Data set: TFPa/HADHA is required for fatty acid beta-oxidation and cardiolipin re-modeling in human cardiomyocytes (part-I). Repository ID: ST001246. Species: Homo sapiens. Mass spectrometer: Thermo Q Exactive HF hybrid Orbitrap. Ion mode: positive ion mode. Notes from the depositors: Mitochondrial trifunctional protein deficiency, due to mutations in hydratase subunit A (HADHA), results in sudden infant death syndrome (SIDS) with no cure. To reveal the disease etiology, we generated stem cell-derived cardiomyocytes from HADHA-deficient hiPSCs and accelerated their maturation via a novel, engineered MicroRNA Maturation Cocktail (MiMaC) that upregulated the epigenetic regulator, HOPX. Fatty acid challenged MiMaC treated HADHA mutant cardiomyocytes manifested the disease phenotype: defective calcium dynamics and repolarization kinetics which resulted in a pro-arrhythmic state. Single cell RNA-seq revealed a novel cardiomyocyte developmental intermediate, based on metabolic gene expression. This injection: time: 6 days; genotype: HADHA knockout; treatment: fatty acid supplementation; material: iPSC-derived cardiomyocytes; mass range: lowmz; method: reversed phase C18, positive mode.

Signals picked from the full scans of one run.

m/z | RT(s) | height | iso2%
214.0703 | 398 | 2.5e5 | -
750.5589 | 398 | 2.4e5 | -
666.6870 | 398 | 2.3e5 | -
800.5535 | 398 | 2.1e5 | -
131.1623 | 399 | 2.4e6 | -
475.4145 | 399 | 1.9e6 | -
618.5819 | 399 | 8.7e5 | 12
554.4621 | 399 | 4.6e5 | -
137.1232 | 399 | 2.8e5 | -
532.4801 | 399 | 2.4e5 | -
667.6907 | 399 | 1.8e5 | -
553.4590 | 400 | 1.2e6 | -
632.5977 | 400 | 1.0e6 | -
577.5388 | 400 | 8.1e5 | -
476.4179 | 400 | 7.1e5 | -
842.6633 | 400 | 6.9e5 | -
531.4769 | 400 | 6.3e5 | -
569.4329 | 400 | 6.0e5 | -
575.5149 | 400 | 5.0e5 | -
604.5663 | 400 | 4.4e5 | -
420.3552 | 400 | 2.2e5 | -
214.1465 | 400 | 1.9e5 | -
704.6161 | 401 | 1.8e5 | -
214.0991 | 402 | 9.2e5 | -
214.1121 | 402 | 2.1e5 | -
607.4699 | 403 | 4.8e5 | -
1160.0018 | 403 | 9.4e5 | 37
670.6343 | 403 | 4.8e5 | -
656.6186 | 403 | 4.0e5 | -
625.5166 | 403 | 2.7e5 | -
214.0705 | 403 | 2.2e5 | -
869.6470 | 403 | 2.1e5 | -
190.0500 | 403 | 1.9e5 | -
651.5320 | 404 | 5.1e5 | -
649.4540 | 404 | 2.8e5 | -
551.5027 | 404 | 6.5e5 | -
614.5721 | 404 | 5.9e5 | -
646.5769 | 404 | 3.3e5 | -
314.2769 | 405 | 2.8e5 | -
214.1015 | 405 | 8.8e5 | -
214.0739 | 405 | 3.8e5 | -
214.0336 | 405 | 2.1e5 | -
131.1623 | 405 | 2.4e6 | -
1186.0188 | 405 | 5.4e5 | 47
194.1172 | 405 | 3.7e5 | -
629.5499 | 405 | 2.4e5 | -
579.5821 | 406 | 1.8e6 | -
129.1022 | 406 | 8.7e5 | -
666.6873 | 406 | 6.5e5 | -
826.6684 | 406 | 5.3e5 | -
634.4885 | 406 | 3.8e5 | -
601.5641 | 406 | 2.8e5 | -
680.7028 | 406 | 2.1e5 | -
150.0266 | 406 | 2.1e6 | -
675.4696 | 406 | 6.0e5 | -
620.5212 | 406 | 2.3e5 | -
758.2211 | 406 | 1.8e5 | -
340.2928 | 407 | 3.6e5 | -
198.1766 | 408 | 2.6e5 | -
214.1092 | 408 | 2.3e5 | -
815.6997 | 408 | 2.3e6 | 18
577.5185 | 408 | 2.2e6 | 11
640.5883 | 408 | 2.2e6 | -
683.5011 | 408 | 1.6e6 | 27
313.2735 | 408 | 1.6e6 | -
732.6498 | 408 | 1.5e6 | 13
774.6007 | 408 | 1.5e6 | 21
746.6657 | 408 | 1.5e6 | 15
339.2893 | 408 | 1.4e6 | -
688.5876 | 408 | 1.4e6 | -
341.3049 | 408 | 1.3e6 | -
689.5855 | 408 | 1.3e6 | -
633.4854 | 408 | 1.3e6 | -
696.6503 | 408 | 1.3e6 | 15
682.6343 | 408 | 1.3e6 | -
645.5450 | 408 | 1.2e6 | -
436.3417 | 408 | 1.0e6 | -
552.5714 | 408 | 1.0e6 | -
693.5430 | 408 | 9.4e5 | -
789.6840 | 408 | 9.4e5 | -
325.2204 | 408 | 6.8e5 | -
668.6175 | 408 | 5.9e5 | -
595.5292 | 408 | 5.9e5 | -
718.6344 | 408 | 5.5e5 | -
796.5829 | 408 | 5.5e5 | -
124.0870 | 408 | 4.8e5 | -
532.4393 | 408 | 4.6e5 | -
165.6399 | 408 | 4.1e5 | -
837.6813 | 408 | 4.0e5 | -
230.1402 | 408 | 3.9e5 | -
350.2542 | 408 | 3.8e5 | -
371.2402 | 408 | 3.7e5 | -
725.4853 | 408 | 3.7e5 | 35
750.5578 | 408 | 3.7e5 | -
338.3417 | 408 | 3.6e5 | -
704.6193 | 408 | 3.4e5 | -
279.1770 | 408 | 3.2e5 | -
166.8787 | 408 | 3.1e5 | -
868.6785 | 408 | 3.0e5 | -
121.0284 | 408 | 2.8e5 | -
